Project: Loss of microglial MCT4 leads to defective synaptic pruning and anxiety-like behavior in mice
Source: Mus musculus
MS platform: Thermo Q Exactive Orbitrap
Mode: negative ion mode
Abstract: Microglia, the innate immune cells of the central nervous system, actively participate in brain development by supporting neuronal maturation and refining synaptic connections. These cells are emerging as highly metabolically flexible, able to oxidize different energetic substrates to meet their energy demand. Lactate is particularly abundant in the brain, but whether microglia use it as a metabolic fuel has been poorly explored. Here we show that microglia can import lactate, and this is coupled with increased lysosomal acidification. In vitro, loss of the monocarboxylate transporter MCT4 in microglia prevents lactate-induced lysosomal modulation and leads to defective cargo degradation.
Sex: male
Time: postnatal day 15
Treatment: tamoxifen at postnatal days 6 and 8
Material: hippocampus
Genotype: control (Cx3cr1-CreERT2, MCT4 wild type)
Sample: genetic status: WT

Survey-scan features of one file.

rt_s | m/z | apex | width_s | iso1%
197 | 185.082 | 2.5e4 | 20 | -
197 | 185.046 | 2.3e4 | 12 | -
197 | 131.043 | 2.1e4 | 32 | -
197 | 162.077 | 2.0e4 | 20 | -
197 | 214.073 | 2.0e4 | 11 | -
197 | 134.058 | 2.0e4 | 20 | -
197 | 169.014 | 1.7e4 | 8 | -
197 | 194.046 | 1.6e4 | 17 | -
197 | 160.014 | 1.6e4 | 9 | -
197 | 181.051 | 1.6e4 | 11 | -
197 | 158.071 | 1.6e4 | 16 | -
197 | 199.036 | 1.6e4 | 13 | -
197 | 158.054 | 1.5e4 | 20 | -
197 | 121.059 | 1.3e4 | 20 | -
197 | 119.043 | 1.3e4 | 14 | -
197 | 154.040 | 1.2e4 | 11 | -
197 | 224.093 | 1.1e4 | 15 | -
197 | 122.054 | 1.1e4 | 20 | -
197 | 812.522 | 1.0e4 | 24 | -
197 | 215.068 | 9.8e3 | 19 | -
197 | 123.066 | 9.5e3 | 10 | -
197 | 201.041 | 9.3e3 | 7 | -
197 | 158.022 | 9.1e3 | 11 | -
197 | 172.051 | 8.9e3 | 11 | -
197 | 129.044 | 8.9e3 | 18 | -
197 | 145.998 | 7.0e3 | 8 | -
197 | 159.030 | 1.0e5 | 11 | -
197 | 104.024 | 9.7e4 | 12 | -
197 | 145.014 | 9.0e4 | 11 | -
197 | 69.008 | 8.7e4 | 11 | -
197 | 143.035 | 8.3e4 | 11 | -
197 | 133.014 | 8.2e4 | 11 | -
197 | 66.008 | 7.6e4 | 11 | -
197 | 161.046 | 7.2e4 | 20 | -
197 | 94.003 | 6.4e4 | 8 | -
197 | 156.030 | 6.3e4 | 11 | -
197 | 144.019 | 5.7e4 | 8 | -
197 | 146.035 | 5.4e4 | 16 | -
197 | 80.000 | 5.2e4 | 7 | -
197 | 142.015 | 5.2e4 | 13 | -
197 | 102.008 | 5.2e4 | 8 | -
197 | 107.011 | 4.6e4 | 8 | -
197 | 186.041 | 4.4e4 | 11 | -
197 | 168.030 | 4.1e4 | 13 | -
197 | 103.016 | 4.1e4 | 11 | -
197 | 169.051 | 3.7e4 | 20 | -
197 | 171.030 | 3.5e4 | 11 | -
197 | 109.003 | 3.4e4 | 7 | -
197 | 133.998 | 3.4e4 | 8 | -
197 | 121.014 | 3.2e4 | 14 | -
197 | 136.014 | 3.2e4 | 11 | -
197 | 121.998 | 3.2e4 | 11 | -
197 | 172.025 | 3.1e4 | 8 | -
197 | 98.023 | 3.1e4 | 12 | -
197 | 140.024 | 3.0e4 | 11 | -
197 | 198.041 | 3.0e4 | 20 | -
197 | 132.038 | 3.0e4 | 20 | -
197 | 128.011 | 2.7e4 | 8 | -
197 | 148.014 | 2.5e4 | 6 | -
197 | 144.030 | 2.5e4 | 11 | -
197 | 184.025 | 2.4e4 | 11 | -
197 | 131.011 | 2.3e4 | 6 | -
197 | 183.041 | 2.2e4 | 20 | -
197 | 167.035 | 2.1e4 | 6 | -
197 | 165.041 | 2.0e4 | 11 | -
197 | 183.030 | 2.0e4 | 8 | -
197 | 129.032 | 1.9e4 | 11 | -
197 | 158.010 | 1.9e4 | 12 | -
197 | 154.027 | 1.6e4 | 19 | -
197 | 189.041 | 1.6e4 | 16 | -
197 | 104.011 | 1.3e4 | 12 | -
197 | 221.057 | 1.3e4 | 9 | -
197 | 191.056 | 1.2e4 | 21 | -
197 | 214.036 | 6.7e3 | 8 | -
198 | 195.041 | 2.1e4 | 9 | -
198 | 123.038 | 1.2e4 | 34 | -
198 | 100.014 | 9.6e3 | 4 | -
198 | 239.068 | 9.3e3 | 6 | -
198 | 214.109 | 7.2e3 | 9 | -
198 | 123.006 | 6.9e3 | 5 | -
198 | 124.998 | 5.5e3 | 4 | -
199 | 100.998 | 9.1e4 | 11 | -
199 | 82.039 | 6.3e4 | 12 | -
199 | 89.013 | 5.2e4 | 12 | -
199 | 96.055 | 4.1e4 | 12 | -
199 | 98.034 | 3.0e4 | 12 | -
199 | 126.030 | 1.3e4 | 13 | -
199 | 178.061 | 1.3e4 | 11 | -
199 | 84.019 | 1.1e4 | 15 | -
199 | 122.071 | 8.8e3 | 15 | -
199 | 113.034 | 8.7e3 | 13 | -
199 | 166.061 | 7.1e3 | 5 | -
199 | 164.082 | 7.1e3 | 10 | -
199 | 85.028 | 6.3e3 | 6 | -
199 | 146.054 | 2.3e4 | 21 | -
199 | 240.100 | 1.3e4 | 23 | -
199 | 135.038 | 8.9e3 | 25 | -
199 | 451.324 | 8.4e3 | 16 | -
200 | 702.596 | 3.9e4 | 36 | -
200 | 617.482 | 1.7e4 | 10 | -
200 | 152.001 | 1.0e4 | 25 | -
200 | 716.523 | 7.8e3 | 11 | -
200 | 298.156 | 7.4e3 | 9 | -
200 | 524.278 | 6.5e3 | 4 | -
200 | 137.890 | 6.0e3 | 4 | -
200 | 115.002 | 5.6e3 | 8 | -
200 | 116.932 | 1.4e4 | 7 | -
200 | 172.957 | 1.2e4 | 20 | -
200 | 107.995 | 1.2e4 | 11 | -
200 | 117.027 | 9.7e3 | 10 | -
200 | 160.038 | 9.7e3 | 13 | -
200 | 94.011 | 7.8e3 | 7 | -
200 | 112.014 | 7.3e3 | 7 | -
200 | 74.023 | 5.8e3 | 4 | -
201 | 105.044 | 6.5e4 | 32 | 10
201 | 121.028 | 6.0e4 | 11 | -
201 | 198.078 | 5.6e4 | 32 | -
201 | 200.093 | 3.4e4 | 20 | -
201 | 205.072 | 2.5e4 | 32 | -
201 | 108.038 | 2.3e4 | 21 | -
201 | 116.923 | 1.8e4 | 14 | -
201 | 119.060 | 1.6e4 | 21 | -
201 | 185.057 | 1.6e4 | 19 | -
201 | 119.047 | 1.1e4 | 13 | -
201 | 121.022 | 1.0e4 | 16 | -
201 | 115.029 | 9.9e3 | 19 | -
201 | 160.070 | 9.8e3 | 34 | -
201 | 195.067 | 9.3e3 | 13 | -
201 | 273.134 | 9.2e3 | 29 | -
201 | 228.100 | 8.7e3 | 12 | -
201 | 145.038 | 8.5e3 | 21 | -
201 | 78.917 | 8.5e3 | 15 | -
201 | 241.120 | 8.3e3 | 10 | -
201 | 131.060 | 8.2e3 | 10 | -
201 | 279.111 | 7.4e3 | 4 | -
201 | 189.088 | 7.3e3 | 8 | -
201 | 110.043 | 6.3e3 | 11 | -
201 | 161.082 | 4.1e4 | 32 | -
201 | 107.036 | 4.0e4 | 23 | -
201 | 196.062 | 4.0e4 | 16 | -
201 | 197.057 | 2.9e4 | 21 | -
201 | 111.018 | 2.9e4 | 12 | -
201 | 201.089 | 2.0e4 | 20 | -
201 | 148.025 | 2.0e4 | 11 | -
201 | 125.899 | 1.8e4 | 7 | -
201 | 165.077 | 1.8e4 | 31 | -
201 | 164.045 | 1.6e4 | 11 | -
201 | 202.036 | 1.5e4 | 12 | -
201 | 227.068 | 1.4e4 | 23 | -
201 | 238.084 | 1.3e4 | 17 | -
201 | 197.046 | 1.2e4 | 11 | -
201 | 174.030 | 1.2e4 | 20 | -
201 | 208.062 | 1.2e4 | 20 | -
201 | 427.321 | 1.1e4 | 2 | -
201 | 215.104 | 1.1e4 | 20 | -
201 | 167.020 | 1.1e4 | 4 | -
201 | 204.052 | 1.0e4 | 33 | -
201 | 172.070 | 1.0e4 | 21 | -
201 | 187.081 | 1.0e4 | 22 | -
201 | 222.078 | 9.6e3 | 15 | -
201 | 203.056 | 9.4e3 | 16 | -
201 | 226.073 | 9.2e3 | 3 | -
201 | 151.061 | 9.0e3 | 31 | -
201 | 77.013 | 9.0e3 | 3 | -
201 | 149.993 | 8.9e3 | 17 | -
201 | 536.406 | 8.2e3 | 14 | -
201 | 127.013 | 8.0e3 | 7 | -
201 | 139.014 | 7.2e3 | 4 | -
201 | 176.045 | 7.0e3 | 13 | -
201 | 313.165 | 6.7e3 | 9 | -
202 | 392.319 | 6.3e3 | 6 | -
202 | 291.111 | 5.8e3 | 4 | -
203 | 221.066 | 6.8e3 | 7 | -
203 | 647.305 | 6.4e3 | 3 | -
204 | 155.023 | 9.9e3 | 5 | -
204 | 239.068 | 7.8e3 | 5 | -
204 | 369.268 | 7.6e3 | 12 | -
204 | 547.421 | 7.0e3 | 7 | -
204 | 352.205 | 6.4e3 | 7 | -
205 | 121.028 | 5.1e4 | 3 | -
205 | 187.025 | 7.7e3 | 6 | -
205 | 654.461 | 5.3e3 | 5 | -
205 | 279.233 | 7.1e3 | 6 | -
205 | 241.108 | 5.7e3 | 4 | -
206 | 201.052 | 7.4e3 | 20 | -
206 | 211.037 | 6.8e3 | 5 | -
206 | 158.022 | 6.8e3 | 5 | -
206 | 446.242 | 6.6e3 | 3 | -
206 | 294.182 | 5.8e3 | 4 | -
206 | 80.915 | 9.0e3 | 21 | -
206 | 269.248 | 7.7e3 | 12 | -
206 | 213.149 | 5.1e3 | 5 | -
207 | 125.899 | 2.4e4 | 3 | -
207 | 569.328 | 1.8e4 | 26 | 46
207 | 230.104 | 7.0e3 | 21 | -
207 | 115.002 | 6.5e3 | 4 | -
207 | 395.292 | 6.5e3 | 5 | -
207 | 105.008 | 8.2e3 | 8 | -
207 | 188.020 | 7.7e3 | 5 | -
207 | 123.006 | 7.2e3 | 5 | -
207 | 139.025 | 6.5e3 | 5 | -
207 | 170.010 | 6.5e3 | 5 | -
207 | 94.028 | 5.6e3 | 5 | -
208 | 112.014 | 6.0e3 | 2 | -
208 | 73.028 | 5.9e3 | 2 | -
209 | 325.184 | 1.0e5 | 24 | 20
209 | 319.241 | 5.7e4 | 2 | -
209 | 445.371 | 5.4e4 | 2 | 33
209 | 329.270 | 4.4e4 | 2 | 24
209 | 180.033 | 4.3e4 | 22 | -
209 | 106.043 | 3.3e4 | 11 | -
209 | 757.656 | 3.1e4 | 2 | 68
209 | 135.970 | 2.9e4 | 37 | -
209 | 321.238 | 1.6e4 | 2 | -
209 | 755.526 | 1.2e4 | 22 | -
209 | 213.015 | 1.1e4 | 25 | -
209 | 133.990 | 1.0e4 | 40 | -
209 | 369.257 | 9.5e3 | 40 | -
209 | 161.912 | 7.3e3 | 15 | -
209 | 207.011 | 6.6e3 | 12 | -
209 | 111.007 | 4.9e3 | 6 | -
210 | 341.174 | 1.0e5 | 27 | -
210 | 677.549 | 8.9e4 | 26 | 54
210 | 443.242 | 7.3e4 | 27 | -
210 | 701.594 | 7.2e4 | 47 | -
210 | 339.199 | 6.5e4 | 16 | -
210 | 121.028 | 5.8e4 | 5 | -
210 | 587.339 | 5.0e4 | 7 | -
210 | 297.153 | 4.3e4 | 33 | -
210 | 293.179 | 4.2e4 | 24 | -
210 | 343.170 | 3.9e4 | 23 | 18
210 | 168.988 | 2.9e4 | 37 | -
210 | 445.238 | 2.7e4 | 27 | -
210 | 589.336 | 2.4e4 | 7 | 41
210 | 419.151 | 1.9e4 | 17 | -
210 | 653.459 | 1.4e4 | 6 | -
210 | 485.271 | 1.1e4 | 33 | -
210 | 618.484 | 9.7e3 | 12 | -
210 | 737.494 | 9.6e3 | 8 | -
210 | 278.116 | 9.3e3 | 2 | -
210 | 421.148 | 9.1e3 | 16 | -
210 | 203.093 | 8.0e3 | 15 | -
210 | 123.066 | 8.0e3 | 4 | -
210 | 155.978 | 7.6e3 | 10 | -
210 | 248.581 | 7.1e3 | 7 | -
210 | 243.087 | 6.9e3 | 6 | -
210 | 750.544 | 6.7e3 | 8 | -
210 | 136.990 | 6.7e3 | 8 | -
210 | 125.059 | 5.9e3 | 3 | -
210 | 307.194 | 5.8e3 | 5 | -
210 | 547.421 | 5.4e3 | 3 | -
211 | 116.933 | 1.9e4 | 3 | -
211 | 639.574 | 1.0e4 | 2 | -
212 | 444.244 | 1.7e4 | 24 | -
212 | 279.233 | 6.6e3 | 10 | -
212 | 393.296 | 1.5e4 | 34 | -
212 | 241.108 | 6.2e3 | 9 | -
213 | 253.084 | 6.1e3 | 3 | -
213 | 194.046 | 1.1e4 | 12 | -
213 | 216.052 | 7.5e3 | 4 | -
213 | 239.068 | 5.5e3 | 4 | -
214 | 106.044 | 3.0e4 | 3 | -
214 | 116.932 | 2.4e4 | 3 | -
214 | 226.073 | 7.2e3 | 11 | -
214 | 227.092 | 6.9e3 | 13 | -
214 | 221.066 | 6.5e3 | 6 | -
214 | 352.205 | 6.1e3 | 5 | -
214 | 133.027 | 8.4e3 | 3 | -
214 | 174.030 | 7.4e3 | 3 | -
214 | 173.033 | 6.7e3 | 3 | -
214 | 218.068 | 6.0e3 | 4 | -
215 | 344.173 | 6.4e3 | 6 | -
215 | 212.057 | 1.5e4 | 12 | -
215 | 222.078 | 6.6e3 | 7 | -
216 | 198.041 | 2.6e4 | 12 | -
216 | 140.024 | 2.1e4 | 5 | -
216 | 112.987 | 9.6e3 | 8 | -
216 | 236.069 | 9.5e3 | 13 | -
216 | 105.008 | 9.3e3 | 3 | -
216 | 223.037 | 6.7e3 | 3 | -
216 | 409.311 | 2.1e4 | 2 | -
216 | 389.343 | 4.9e3 | 2 | -
217 | 138.066 | 4.2e4 | 9 | -
217 | 276.029 | 2.1e4 | 4 | -
217 | 216.088 | 1.6e4 | 11 | -
217 | 120.043 | 1.5e4 | 11 | -
217 | 279.029 | 1.3e4 | 4 | -
217 | 179.056 | 1.2e4 | 8 | -
217 | 193.072 | 1.0e4 | 6 | -
217 | 118.917 | 2.1e4 | 4 | -
219 | 221.058 | 1.0e4 | 11 | -
219 | 237.098 | 7.4e3 | 30 | -
219 | 149.009 | 2.0e4 | 34 | -
219 | 160.038 | 1.2e4 | 13 | -
219 | 135.038 | 1.1e4 | 10 | -
219 | 145.027 | 1.0e4 | 10 | -
219 | 174.030 | 9.1e3 | 4 | -
219 | 211.037 | 8.3e3 | 7 | -
219 | 187.036 | 7.1e3 | 4 | -
219 | 230.104 | 6.8e3 | 3 | -
220 | 148.033 | 1.4e4 | 5 | -
220 | 97.003 | 1.0e5 | 5 | -
220 | 132.019 | 9.1e4 | 11 | -
220 | 66.008 | 8.8e4 | 11 | -
220 | 80.000 | 8.6e4 | 5 | -
220 | 95.024 | 8.3e4 | 11 | -
220 | 89.013 | 7.3e4 | 11 | -
220 | 68.013 | 7.1e4 | 8 | -
220 | 103.016 | 7.1e4 | 5 | -
220 | 145.014 | 7.0e4 | 11 | -
220 | 65.997 | 6.9e4 | 8 | -
220 | 82.028 | 6.1e4 | 9 | -
220 | 123.030 | 6.0e4 | 6 | -
220 | 144.019 | 5.3e4 | 11 | -
220 | 121.014 | 4.3e4 | 5 | -
220 | 121.998 | 4.3e4 | 5 | -
220 | 163.025 | 4.2e4 | 11 | -
220 | 80.024 | 3.9e4 | 8 | -
220 | 136.014 | 3.7e4 | 6 | -
220 | 148.014 | 2.7e4 | 5 | -
220 | 94.040 | 2.7e4 | 8 | -
220 | 79.016 | 2.4e4 | 8 | -
220 | 82.016 | 2.1e4 | 7 | -
220 | 162.041 | 1.9e4 | 11 | -
220 | 96.019 | 1.8e4 | 6 | -
220 | 158.010 | 1.8e4 | 6 | -
220 | 81.044 | 1.7e4 | 11 | -
220 | 161.009 | 1.7e4 | 11 | -
220 | 109.998 | 1.7e4 | 5 | -
220 | 115.029 | 1.6e4 | 4 | -
220 | 176.057 | 1.5e4 | 11 | -
220 | 154.027 | 1.4e4 | 10 | -
220 | 105.008 | 1.3e4 | 4 | -
220 | 105.019 | 1.3e4 | 4 | -
220 | 109.022 | 1.1e4 | 5 | -
220 | 169.038 | 1.1e4 | 13 | -
220 | 100.014 | 1.1e4 | 12 | -
220 | 99.990 | 1.1e4 | 4 | -
220 | 224.068 | 1.0e4 | 13 | -
220 | 109.014 | 9.7e3 | 4 | -
220 | 214.036 | 7.8e3 | 6 | -
220 | 113.034 | 7.4e3 | 7 | -
221 | 121.028 | 5.8e4 | 9 | -
221 | 84.027 | 2.6e4 | 9 | -
221 | 187.073 | 2.2e4 | 32 | -
221 | 160.014 | 1.6e4 | 6 | -
221 | 169.014 | 1.4e4 | 11 | -
221 | 202.036 | 1.3e4 | 13 | -
221 | 171.041 | 1.3e4 | 12 | -
221 | 199.036 | 1.3e4 | 12 | -
221 | 207.042 | 1.2e4 | 12 | -
221 | 139.025 | 1.1e4 | 7 | -
221 | 225.052 | 1.1e4 | 5 | -
221 | 228.100 | 8.8e3 | 17 | -
221 | 201.052 | 7.8e3 | 10 | -
221 | 241.120 | 6.9e3 | 3 | -
221 | 223.037 | 6.4e3 | 4 | -
221 | 365.218 | 1.0e5 | 28 | 20
221 | 547.421 | 8.7e3 | 8 | -
221 | 571.326 | 5.5e3 | 4 | -
222 | 107.024 | 9.8e4 | 11 | -
222 | 133.014 | 8.7e4 | 11 | -
222 | 136.050 | 8.6e4 | 11 | -
222 | 110.034 | 8.6e4 | 8 | -
222 | 102.008 | 8.2e4 | 5 | -
222 | 163.061 | 8.0e4 | 11 | -
222 | 155.035 | 7.7e4 | 11 | -
222 | 148.050 | 7.6e4 | 11 | -
222 | 213.089 | 6.5e4 | 31 | -
222 | 184.062 | 6.3e4 | 11 | -
222 | 144.055 | 6.2e4 | 11 | -
222 | 149.046 | 6.1e4 | 11 | -
222 | 225.089 | 5.1e4 | 31 | -
222 | 109.003 | 4.9e4 | 6 | -
222 | 146.071 | 4.4e4 | 11 | -
222 | 138.030 | 4.4e4 | 6 | -
222 | 182.046 | 4.4e4 | 11 | -
222 | 97.039 | 4.3e4 | 20 | -
222 | 175.061 | 4.2e4 | 32 | -
222 | 135.066 | 4.2e4 | 11 | -
222 | 174.077 | 4.2e4 | 11 | -
222 | 96.008 | 4.2e4 | 8 | -
222 | 111.018 | 4.0e4 | 8 | -
222 | 150.066 | 3.9e4 | 9 | -
222 | 133.998 | 3.9e4 | 6 | -
222 | 121.039 | 3.8e4 | 11 | -
222 | 160.062 | 3.8e4 | 11 | -
222 | 211.073 | 3.7e4 | 6 | -
222 | 150.030 | 3.6e4 | 11 | -
222 | 79.029 | 3.5e4 | 6 | -
222 | 188.057 | 3.5e4 | 11 | -
222 | 123.019 | 3.4e4 | 11 | -
222 | 98.034 | 3.2e4 | 6 | -
222 | 210.078 | 3.2e4 | 11 | -
222 | 158.035 | 3.1e4 | 11 | -
222 | 115.014 | 3.1e4 | 5 | -
222 | 177.077 | 3.0e4 | 9 | -
222 | 199.073 | 3.0e4 | 32 | -
222 | 183.067 | 2.9e4 | 11 | -
222 | 134.071 | 2.9e4 | 11 | -
